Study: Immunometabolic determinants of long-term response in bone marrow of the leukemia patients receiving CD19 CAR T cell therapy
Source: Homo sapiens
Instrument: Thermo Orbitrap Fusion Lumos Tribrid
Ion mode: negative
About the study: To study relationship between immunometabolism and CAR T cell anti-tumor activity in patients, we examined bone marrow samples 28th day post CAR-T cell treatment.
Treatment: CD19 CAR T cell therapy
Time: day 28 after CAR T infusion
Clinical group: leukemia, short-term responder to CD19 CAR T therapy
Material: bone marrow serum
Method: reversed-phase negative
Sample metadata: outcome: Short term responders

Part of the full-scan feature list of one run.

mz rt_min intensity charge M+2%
605.0244 9.88 2.2e5 - -
186.9988 9.88 2.2e5 - -
576.2037 9.89 1.1e6 - -
748.5693 9.89 1.0e6 - -
579.2025 9.89 8.5e5 - -
279.2328 9.89 7.8e5 - -
625.0503 9.89 3.1e5 - -
609.0179 9.89 2.4e5 - -
481.3536 9.90 1.3e6 1 -
221.1547 9.90 1.1e6 - -
801.5486 9.90 7.6e5 - -
552.3674 9.90 4.3e5 - -
856.6071 9.91 1.2e6 1 -
773.5820 9.91 6.5e5 - -
770.5707 9.91 4.3e5 - -
816.5320 9.91 4.0e5 - -
855.5920 9.91 3.6e5 - -
503.0335 9.91 3.1e5 - -
587.0349 9.91 2.6e5 - -
553.0498 9.91 2.5e5 - -
776.5450 9.92 1.4e6 - -
327.2542 9.92 3.9e5 - -
833.6066 9.92 3.3e5 - -
811.5694 9.92 3.2e5 - -
494.9894 9.92 2.8e5 - -
872.5628 9.92 2.6e5 - -
194.9243 9.93 4.2e5 - -
685.5295 9.93 3.7e5 - -
766.5396 9.94 1.4e6 - -
744.5546 9.94 5.5e5 - -
876.5761 9.94 4.1e5 - -
372.1428 9.94 3.5e5 - -
621.0379 9.94 3.4e5 - -
749.5739 9.94 3.1e5 - -
597.0557 9.94 3.0e5 - -
895.5512 9.94 2.9e5 - -
720.5387 9.94 2.8e5 - -
337.2386 9.94 2.8e5 - -
245.0034 9.94 2.5e5 - -
121.0444 9.94 2.3e5 - -
436.9864 9.94 2.1e5 - -
898.4908 9.95 3.1e5 - -
270.9812 9.95 2.9e5 - -
441.0364 9.95 2.5e5 - -
192.9288 9.96 9.3e5 - -
746.5546 9.96 9.2e5 - -
855.6599 9.96 4.5e5 - -
192.9894 9.96 2.7e5 - -
894.5479 9.97 5.3e5 - -
778.5559 9.97 3.2e5 - -
243.0058 9.97 2.4e5 - -
443.0335 9.97 2.2e5 - -
898.5770 9.98 2.5e5 - -
215.0924 9.98 2.4e5 - -
173.9262 9.98 2.4e5 - -
277.0095 9.98 2.2e5 - -
610.2459 9.99 4.5e5 - -
774.5849 9.99 2.8e5 - -
976.4930 9.99 2.6e5 - -
419.3019 10.00 6.9e5 - -
606.3033 10.00 6.7e5 - -
528.2865 10.00 5.0e5 - -
686.2466 10.00 4.5e5 - -
218.9883 10.00 2.6e5 - -
410.9897 10.00 2.4e5 - -
307.0187 10.00 2.3e5 - -
342.9827 10.00 2.2e5 - -
607.0216 10.00 2.0e5 - -
687.2453 10.01 4.0e5 - -
337.2386 10.01 2.9e5 - -
423.0269 10.01 2.4e5 - -
297.2437 10.02 1.1e6 - -
854.5868 10.02 9.9e5 - -
774.5299 10.02 4.8e5 - -
349.2383 10.03 3.8e5 - -
269.0543 10.03 3.6e5 - -
104.9290 10.03 2.7e5 - -
285.0162 10.03 2.4e5 - -
565.0305 10.03 2.3e5 - -
767.5431 10.04 6.9e5 - -
313.2387 10.04 6.1e5 - -
246.9813 10.04 2.9e5 - -
197.0031 10.04 2.8e5 - -
331.0199 10.04 2.1e5 - -
680.3189 10.05 4.7e5 - -
643.0407 10.05 3.6e5 - -
508.3407 10.05 3.2e5 - -
483.3694 10.06 5.0e5 - -
399.1849 10.06 3.1e5 - -
832.6012 10.07 1.1e6 - -
325.2386 10.07 3.8e5 - -
148.9188 10.07 3.6e5 - -
810.5660 10.08 5.9e5 - -
148.9390 10.08 3.1e5 - -
720.5388 10.08 2.3e5 - -
506.9893 10.08 2.1e5 - -
285.1260 10.09 4.5e5 - -
369.1541 10.09 3.1e5 - -
591.0278 10.09 3.0e5 - -
251.0957 10.09 2.8e5 - -
